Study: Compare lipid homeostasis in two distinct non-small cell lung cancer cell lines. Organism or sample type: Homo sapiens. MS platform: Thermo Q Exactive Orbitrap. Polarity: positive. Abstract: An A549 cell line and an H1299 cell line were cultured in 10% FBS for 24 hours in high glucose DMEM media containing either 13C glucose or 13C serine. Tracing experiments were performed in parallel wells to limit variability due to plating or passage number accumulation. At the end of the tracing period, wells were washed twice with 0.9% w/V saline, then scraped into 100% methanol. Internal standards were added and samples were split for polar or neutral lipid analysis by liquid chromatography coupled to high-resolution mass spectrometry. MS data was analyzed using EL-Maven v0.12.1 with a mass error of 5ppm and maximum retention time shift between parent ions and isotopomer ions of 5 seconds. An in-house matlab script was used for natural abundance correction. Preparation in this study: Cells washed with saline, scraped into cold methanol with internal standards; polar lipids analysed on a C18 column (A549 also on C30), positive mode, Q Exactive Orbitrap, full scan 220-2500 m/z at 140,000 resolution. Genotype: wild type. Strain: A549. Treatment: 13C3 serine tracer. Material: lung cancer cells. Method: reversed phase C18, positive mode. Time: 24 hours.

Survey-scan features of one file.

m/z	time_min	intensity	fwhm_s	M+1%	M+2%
934.5467	11.13	1.6e6	13	-	-
498.3834	11.13	9.8e5	15	-	-
690.4976	11.13	6.2e5	10	49	-
991.5052	11.13	3.6e5	6	-	-
383.3300	11.13	3.5e5	13	-	-
853.7244	11.13	3.3e5	10	-	-
331.2474	11.13	2.7e5	26	-	-
729.6568	11.13	2.3e5	4	-	-
821.5717	11.15	7.2e5	9	46	43
682.4808	11.15	6.4e5	5	-	-
857.5078	11.15	4.8e5	11	-	-
826.5924	11.15	4.0e5	11	47	-
916.5280	11.15	2.9e5	8	-	-
641.4781	11.15	2.2e5	10	-	-
656.2978	11.16	1.0e6	6	-	-
810.7528	11.16	3.8e5	14	-	-
474.4147	11.16	3.4e5	33	-	-
812.5802	11.16	3.3e5	4	-	-
602.4877	11.16	3.2e5	15	-	-
879.8147	11.16	3.1e5	33	-	-
262.9810	11.16	2.8e5	15	-	-
826.5338	11.18	2.4e6	7	51	-
957.5425	11.18	1.6e6	5	69	20
923.5610	11.18	1.1e6	14	53	22
983.5209	11.18	8.8e5	4	86	-
493.4279	11.18	7.8e5	46	-	-
367.3351	11.18	7.0e5	7	-	-
1287.8279	11.18	6.9e5	4	90	61
368.3879	11.18	6.9e5	5	-	-
789.5854	11.18	6.6e5	12	-	-
888.5119	11.18	4.8e5	6	-	-
751.5645	11.18	3.5e5	6	-	-
617.5495	11.19	2.3e6	12	-	-
691.5737	11.19	2.0e6	4	46	48
1265.8450	11.19	1.3e6	5	69	55
564.4285	11.19	1.1e6	4	-	-
554.5132	11.19	9.4e5	6	-	-
899.5606	11.19	6.7e5	12	-	-
902.5822	11.19	6.0e5	6	-	-
895.5665	11.19	5.7e5	6	-	-
846.5244	11.19	5.6e5	6	-	-
849.7726	11.19	5.3e5	18	-	-
798.5243	11.19	4.4e5	6	-	-
863.5444	11.19	4.3e5	12	-	-
721.5831	11.19	4.0e5	3	-	-
962.0411	11.19	3.8e5	4	136	-
867.6182	11.19	3.4e5	5	-	-
383.3146	11.19	3.0e5	10	-	-
559.4927	11.19	2.4e5	3	-	-
613.5542	11.21	1.7e6	6	46	-
355.2835	11.21	7.8e5	5	-	-
521.3804	11.21	6.6e5	3	-	-
873.5826	11.21	6.0e5	5	-	-
677.4945	11.21	2.9e5	7	-	-
636.4951	11.22	2.7e6	7	36	-
777.5453	11.22	1.1e6	9	-	-
658.4777	11.22	5.9e5	5	-	-
1067.6732	11.22	4.6e5	5	-	-
679.5657	11.23	1.7e6	5	-	-
882.6065	11.23	1.0e6	6	-	-
927.5314	11.23	8.8e5	5	-	-
225.0602	11.23	4.7e5	229	-	-
871.5673	11.23	3.9e5	8	-	-
762.5009	11.25	1.3e6	8	-	-
878.5673	11.25	1.2e6	6	48	-
829.5488	11.25	9.5e5	7	74	-
726.0573	11.25	9.3e5	4	62	-
583.3231	11.25	8.7e5	7	-	-
1434.1073	11.25	7.7e5	5	62	-
762.6224	11.25	6.7e5	6	-	-
686.5620	11.25	4.1e5	3	-	-
633.5617	11.25	3.8e5	7	-	-
226.0420	11.25	2.9e5	18	-	-
1077.3399	11.26	1.9e6	3	98	-
743.5365	11.26	1.7e6	7	-	-
371.2636	11.26	1.3e6	8	45	-
691.5469	11.26	1.3e6	10	-	-
783.5143	11.26	1.1e6	8	-	-
1456.8924	11.26	1.1e6	6	69	65
1459.1175	11.26	1.0e6	3	96	-
1421.1045	11.26	9.9e5	3	83	86
646.4789	11.26	7.2e5	5	-	-
1533.1228	11.26	6.9e5	4	98	-
1614.1251	11.26	6.7e5	4	111	-
605.3069	11.26	5.2e5	5	-	-
276.8423	11.26	4.9e5	6	-	-
801.5371	11.28	1.7e6	14	-	-
1511.1362	11.28	1.1e6	4	-	-
688.5266	11.28	1.0e6	9	36	-
661.5257	11.28	1.0e6	5	-	-
1483.1163	11.28	9.1e5	4	65	-
736.4886	11.28	5.2e5	8	-	-
237.0787	11.28	4.1e5	6	-	-
776.5782	11.29	1.4e6	7	73	-
209.0113	11.29	5.0e5	29	-	-
700.5734	11.30	2.4e6	5	43	-
932.6221	11.30	2.2e6	7	74	31
722.5509	11.30	2.1e6	7	46	-
682.5587	11.30	1.7e6	4	70	-
684.5678	11.30	1.5e6	6	41	-
702.5809	11.30	1.4e6	6	-	-
520.5077	11.30	9.5e5	5	-	-
724.5601	11.30	9.0e5	5	-	-
366.1387	11.30	8.0e5	13	-	-
522.5147	11.30	7.3e5	4	-	-
593.5479	11.30	4.6e5	4	-	-
692.5511	11.30	3.9e5	7	-	-
1432.0874	11.32	1.5e6	4	107	-
776.5433	11.32	1.5e6	13	-	-
727.0355	11.32	9.2e5	3	-	-
728.0384	11.32	7.9e5	3	-	-
999.8665	11.32	6.6e5	6	-	-
712.5242	11.32	5.7e5	12	-	-
600.5183	11.32	5.4e5	15	-	-
798.5240	11.32	3.9e5	8	-	-
714.5049	11.33	1.8e6	18	-	-
779.6238	11.33	1.8e6	4	-	-
799.5449	11.33	1.2e6	4	32	-
1487.0883	11.33	1.1e6	4	-	-
959.5590	11.33	1.1e6	6	-	-
1514.0981	11.33	8.6e5	4	-	-
1508.0631	11.33	7.4e5	3	-	-
892.5260	11.33	7.4e5	5	-	-
1462.0782	11.33	6.6e5	7	-	-
864.5538	11.33	6.4e5	7	-	-
724.6023	11.33	5.6e5	7	-	-
846.5233	11.33	5.5e5	5	-	-
842.5710	11.35	2.9e6	10	-	-
786.4776	11.35	2.5e6	5	39	26
531.3134	11.35	1.7e6	6	53	-
513.3028	11.35	1.5e6	6	50	-
548.3400	11.35	1.3e6	6	-	-
1081.7840	11.35	1.2e6	3	-	-
731.9408	11.35	6.4e5	5	-	-
796.5076	11.35	6.3e5	7	-	-
884.5374	11.35	6.0e5	5	79	-
998.2895	11.35	5.6e5	3	-	-
385.3455	11.35	5.1e5	5	-	-
889.8550	11.35	3.9e5	7	-	-
729.0209	11.36	2.2e6	4	-	-
664.4890	11.36	2.1e6	5	34	-
720.9499	11.36	1.6e6	6	77	-
702.5076	11.36	9.8e5	12	-	-
712.9453	11.36	9.5e5	4	57	-
720.4946	11.36	9.5e5	7	55	-
732.9431	11.36	9.2e5	4	-	-
666.4968	11.36	8.3e5	5	-	-
1070.6345	11.36	6.8e5	5	-	-
804.5047	11.36	5.5e5	4	-	-
1133.7940	11.36	3.9e5	4	-	-
360.1493	11.36	3.3e5	7	-	-
1462.8770	11.37	2.3e6	6	92	93
681.5767	11.37	2.0e6	7	39	-
760.4882	11.37	1.8e6	7	40	-
852.5516	11.37	1.6e6	6	44	-
1482.9008	11.37	1.1e6	7	73	51
676.5256	11.37	9.9e5	7	48	-
920.6205	11.37	8.8e5	4	-	-
1504.8825	11.37	7.8e5	3	68	71
1221.8097	11.37	7.3e5	6	-	-
742.9318	11.37	6.4e5	5	-	-
789.5844	11.37	6.3e5	6	-	-
722.9349	11.37	6.2e5	6	105	-
1131.7884	11.37	4.4e5	4	-	-
604.6019	11.37	3.5e5	4	-	-
313.2729	11.37	3.3e5	9	-	-
903.5940	11.39	1.6e6	5	76	-
1239.8200	11.39	1.0e6	5	48	-
368.3879	11.39	9.7e5	6	-	-
744.9469	11.39	9.1e5	5	101	-
848.7684	11.39	8.9e5	19	66	-
819.2867	11.39	7.4e5	6	-	-
472.4065	11.39	5.6e5	53	-	-
784.6631	11.39	4.2e5	5	-	-
767.5436	11.40	2.8e6	9	-	-
856.5670	11.40	2.6e6	12	-	-
914.5799	11.40	2.6e6	7	-	-
834.5247	11.40	1.8e6	12	-	-
724.9527	11.40	1.6e6	6	87	-
736.5853	11.40	1.3e6	3	-	-
738.5411	11.40	1.2e6	7	50	-
1175.8121	11.40	1.2e6	7	72	50
735.9406	11.40	1.1e6	4	-	-
1157.8044	11.40	1.1e6	6	-	-
892.5970	11.40	9.8e5	7	-	-
1247.8255	11.40	8.9e5	5	-	-
777.5451	11.40	8.8e5	3	-	-
699.6394	11.40	7.8e5	4	-	-
859.5175	11.40	7.8e5	9	-	-
1266.8402	11.40	7.7e5	5	-	-
726.5067	11.40	7.6e5	3	-	-
601.4857	11.40	7.6e5	16	-	-
204.0864	11.40	6.6e5	7	-	-
801.5949	11.40	6.3e5	16	73	-
799.5892	11.40	6.3e5	7	-	-
908.6208	11.40	6.2e5	5	-	-
881.7568	11.40	5.8e5	9	-	-
805.6089	11.40	5.7e5	3	-	-
804.6067	11.40	5.1e5	4	-	-
371.2186	11.40	3.1e5	7	-	-
1263.8288	11.41	1.6e6	6	85	-
476.4014	11.41	9.6e5	22	-	-
640.5874	11.41	9.3e5	6	-	-
1448.8968	11.41	9.2e5	5	52	79
1237.8132	11.41	8.9e5	7	79	-
340.0040	11.41	8.6e5	4	-	-
267.2678	11.41	8.2e5	4	-	-
718.4783	11.41	8.1e5	3	-	-
792.6691	11.41	6.4e5	3	-	-
686.5563	11.41	5.0e5	7	-	-
536.3683	11.41	4.4e5	10	-	-
678.5411	11.43	2.3e6	7	42	-
624.2756	11.43	1.7e6	4	-	-
880.5840	11.43	1.6e6	5	51	-
736.9458	11.43	1.1e6	7	99	-
755.9395	11.43	9.1e5	4	130	-
810.7537	11.43	7.4e5	20	-	-
1608.1103	11.43	4.8e5	7	-	-
946.7183	11.43	4.6e5	5	-	-
663.4527	11.43	3.9e5	5	-	-
274.0916	11.44	1.7e6	7	-	-
625.5509	11.44	1.4e6	7	48	-
974.7415	11.44	1.3e6	4	-	-
972.7337	11.44	1.3e6	5	-	-
292.1021	11.44	1.3e6	9	-	-
684.5401	11.44	1.2e6	8	36	-
1246.8225	11.44	8.4e5	4	-	-
803.6010	11.44	7.5e5	7	-	-
954.7226	11.44	5.3e5	4	-	-
1493.9040	11.44	4.3e5	4	-	-
284.2943	11.44	4.1e5	11	-	-
1265.8369	11.46	1.6e6	6	-	-
740.5539	11.46	1.5e6	7	68	-
490.4169	11.46	8.5e5	20	-	-
822.5236	11.46	6.9e5	16	-	-
1158.8086	11.46	6.7e5	9	-	-
224.0626	11.46	6.6e5	65	-	-
810.6784	11.46	6.0e5	7	-	-
716.5569	11.47	2.5e6	11	33	-
1489.0946	11.47	2.5e6	9	-	-
822.5835	11.47	2.1e6	12	42	-
715.5057	11.47	1.3e6	10	47	-
518.4922	11.47	1.1e6	6	-	-
1487.5858	11.47	9.4e5	8	-	-
951.8189	11.47	8.1e5	18	-	-
830.5196	11.48	1.0e6	9	-	-
878.5668	11.48	9.4e5	4	-	-
1476.0965	11.48	9.4e5	5	-	-
1570.0800	11.48	8.7e5	12	-	-
845.5889	11.48	7.4e5	9	-	-
878.8085	11.48	6.6e5	16	-	-
304.2992	11.48	5.0e5	36	-	-
1459.1151	11.50	2.1e6	5	85	92
779.5480	11.50	1.9e6	11	-	-
737.5652	11.50	1.7e6	7	-	-
741.0523	11.50	1.4e6	5	74	-
385.7528	11.50	1.0e6	8	-	-
1106.8253	11.50	7.4e5	7	150	-
773.5143	11.50	6.8e5	6	-	-
245.1612	11.50	3.0e5	7	-	-
517.4457	11.51	2.4e6	65	41	-
950.8159	11.51	1.1e6	47	-	-
859.5851	11.51	8.9e5	6	-	-
752.5231	11.53	2.1e6	9	-	-
1422.0532	11.53	9.3e5	5	78	-
831.5225	11.53	9.0e5	18	-	-
1526.1137	11.53	8.7e5	11	-	-
619.5659	11.53	6.3e5	13	-	-
647.5728	11.54	1.9e6	13	60	-
1486.5833	11.54	1.5e6	4	-	-
702.5414	11.54	1.4e6	13	-	-
746.5123	11.54	1.4e6	8	-	-
751.5284	11.54	1.1e6	8	72	-
1445.0358	11.54	9.5e5	5	-	-
1157.8196	11.54	9.1e5	5	-	-
245.1557	11.54	8.5e5	10	-	-
1473.1020	11.54	7.3e5	4	-	-
600.5188	11.54	4.6e5	8	-	-
244.1894	11.54	4.5e5	9	-	-
739.5702	11.55	1.7e6	6	72	-
918.5417	11.55	1.7e6	5	61	-
1547.0952	11.55	1.4e6	9	68	-
772.5130	11.55	1.2e6	11	-	-
1569.0780	11.55	1.1e6	11	-	-
1161.3058	11.55	1.1e6	4	-	-
1452.0974	11.55	9.5e5	9	117	-
1096.6521	11.55	9.0e5	12	-	-
1133.3147	11.57	2.4e6	3	72	-
1525.1074	11.57	8.7e5	13	-	-
1145.8176	11.57	6.0e5	6	181	-
433.2973	11.57	5.1e5	7	-	-
279.1586	11.57	2.7e5	7	-	-
1512.0961	11.58	2.9e6	7	126	-
1560.0965	11.58	1.3e6	6	103	-
531.5470	11.58	7.2e5	4	-	-
1157.3154	11.58	6.5e5	4	-	-
768.0430	11.60	2.4e6	6	-	-
839.5128	11.60	1.5e6	8	49	-
910.5524	11.60	1.3e6	7	-	-
299.0785	11.60	9.6e5	18	-	-
1158.3201	11.60	8.3e5	8	-	-
553.5285	11.60	7.1e5	4	-	-
728.9602	11.60	4.8e5	3	-	-
865.5652	11.61	9.4e5	16	-	-
239.1055	11.61	8.5e5	26	-	-
1476.8907	11.61	5.8e5	5	-	-
506.4935	11.61	5.4e5	5	-	-
939.5923	11.62	2.6e6	6	52	-
917.6117	11.62	1.3e6	6	-	-
661.3911	11.62	1.3e6	8	-	-
1474.0831	11.62	9.8e5	12	80	-
1171.3298	11.62	9.4e5	8	-	-
824.5389	11.62	8.0e5	8	-	-
1551.1147	11.62	4.4e5	7	-	-
819.6226	11.62	4.3e5	8	-	-
704.5552	11.64	1.9e6	8	-	-
1588.1274	11.64	1.6e6	5	64	-
1478.1162	11.64	1.4e6	6	72	-
623.5023	11.64	1.3e6	4	53	-
1159.3296	11.64	1.1e6	8	77	-
862.5100	11.64	1.1e6	8	-	-
1496.0669	11.64	8.8e5	8	121	-
1536.0942	11.64	8.8e5	8	92	-
1519.0573	11.64	7.1e5	9	-	-
724.6035	11.64	5.2e5	17	-	-
863.5563	11.65	2.8e6	13	40	-
796.5238	11.65	2.7e6	11	55	-
855.6582	11.65	1.4e6	5	54	-
1524.0960	11.65	1.2e6	9	-	-
1586.1099	11.65	1.1e6	8	83	-
693.6857	11.65	9.1e5	4	-	-
398.7607	11.65	7.8e5	7	-	-
645.5799	11.65	7.2e5	6	-	-
463.3310	11.65	6.0e5	4	-	-
1183.3324	11.65	5.0e5	3	162	-
731.5401	11.65	4.5e5	7	-	-
540.3029	11.65	4.0e5	7	-	-
886.5533	11.67	2.9e6	8	64	-
713.6543	11.67	2.7e6	7	42	-
831.6578	11.67	2.3e6	9	53	-
1562.1143	11.67	2.2e6	7	104	-
581.4917	11.67	1.6e6	4	-	-
841.6155	11.67	1.6e6	7	61	-
793.0514	11.67	1.4e6	7	-	-
805.0510	11.67	1.1e6	5	-	-
752.5584	11.67	1.1e6	7	-	-
1502.1167	11.67	7.6e5	3	-	-
848.5398	11.67	6.0e5	13	-	-
735.5133	11.67	5.8e5	5	-	-
225.0601	11.67	5.2e5	17	-	-
222.3497	11.67	5.0e5	10	-	-
204.8525	11.67	2.9e5	4	-	-
1520.0617	11.68	2.0e6	7	74	85
1498.0816	11.68	1.7e6	6	74	69
820.5235	11.68	1.6e6	7	48	-
1171.8334	11.68	1.1e6	8	75	-
672.4946	11.68	1.1e6	7	-	-
586.4375	11.68	6.2e5	5	-	-
863.5134	11.68	5.1e5	7	65	-
546.4874	11.68	4.9e5	17	-	-
712.5234	11.69	2.4e6	8	45	-
781.0516	11.69	1.8e6	8	-	-
1544.0621	11.69	1.2e6	8	79	79
662.4986	11.69	1.1e6	6	42	-
1590.1418	11.69	8.5e5	11	98	-
944.5572	11.69	7.5e5	8	-	-
745.5348	11.69	6.5e5	3	-	-
798.5265	11.69	6.1e5	13	-	-
433.2976	11.69	4.3e5	13	-	-
339.2886	11.69	2.5e5	8	-	-
838.5071	11.71	1.9e6	9	-	-
785.4875	11.71	9.7e5	4	-	-
648.4949	11.71	9.4e5	7	44	-
472.4066	11.71	6.2e5	28	-	-
728.5578	11.71	5.4e5	7	-	-
754.9577	11.71	4.9e5	6	-	-
655.3179	11.72	2.6e6	5	33	-
1506.9017	11.72	2.3e6	7	101	97
764.9447	11.72	9.2e5	5	-	-
677.5815	11.72	6.7e5	7	-	-
1122.6675	11.72	5.7e5	6	-	-
712.6441	11.72	4.9e5	7	-	-
789.5541	11.72	4.8e5	3	-	-
882.6004	11.74	2.0e6	7	73	-
744.9470	11.74	1.2e6	5	127	-
511.3964	11.74	4.8e5	19	-	-
581.5305	11.74	3.4e5	17	-	-
633.5801	11.75	1.8e6	8	54	-
754.5742	11.75	8.4e5	5	57	-
753.9537	11.75	7.7e5	7	-	-
806.0614	11.75	7.3e5	8	-	-
1022.9555	11.75	7.0e5	7	-	-
865.5270	11.75	6.9e5	12	-	-
733.9586	11.75	6.7e5	6	-	-
774.5484	11.75	6.6e5	6	98	-
1281.8400	11.75	6.0e5	5	110	-
686.5115	11.75	4.8e5	12	-	-
590.5617	11.75	4.6e5	12	-	-
815.9903	11.75	4.4e5	4	-	-
744.6735	11.75	4.0e5	11	-	-
